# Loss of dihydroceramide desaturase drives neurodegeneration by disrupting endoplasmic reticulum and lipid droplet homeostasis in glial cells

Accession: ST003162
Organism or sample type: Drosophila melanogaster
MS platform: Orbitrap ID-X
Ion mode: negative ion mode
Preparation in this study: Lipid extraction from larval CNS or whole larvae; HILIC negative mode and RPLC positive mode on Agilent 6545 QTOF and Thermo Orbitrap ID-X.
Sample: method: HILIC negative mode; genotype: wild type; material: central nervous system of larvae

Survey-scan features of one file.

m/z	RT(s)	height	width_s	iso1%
112.004	123	4.3e3	7	-
105.046	123	4.1e3	7	-
108.020	123	4.0e3	11	-
157.087	123	3.7e3	23	-
132.056	123	3.3e3	15	-
112.017	123	2.3e3	7	-
99.019	125	7.6e3	11	-
85.004	125	4.4e3	22	-
144.020	125	3.2e3	31	-
155.046	125	3.0e3	13	-
181.052	125	2.8e3	20	-
74.991	125	2.5e3	7	-
151.051	125	2.2e3	7	-
129.056	127	6.2e3	33	-
117.929	127	5.4e3	13	-
101.024	127	4.9e3	13	-
127.051	127	3.4e3	40	-
111.056	127	2.7e3	7	-
158.036	127	2.6e3	47	-
153.030	127	2.6e3	26	-
78.919	129	1.5e4	9	-
173.495	129	5.4e3	20	-
104.025	129	2.5e3	15	-
117.046	129	2.4e3	16	-
103.015	129	2.0e3	25	-
80.917	130	2.3e4	7	-
137.024	130	5.1e3	13	-
117.019	132	5.8e3	40	-
102.020	132	5.0e3	16	-
94.013	132	4.4e3	18	-
154.026	132	3.3e3	7	-
124.040	132	3.3e3	20	-
139.938	132	2.5e3	28	-
169.849	132	2.1e3	18	-
127.040	132	2.0e3	15	-
97.041	134	2.3e4	15	6
283.259	134	1.7e4	16	8
83.024	134	1.5e4	26	-
126.903	134	1.1e4	27	-
154.947	134	7.1e3	29	-
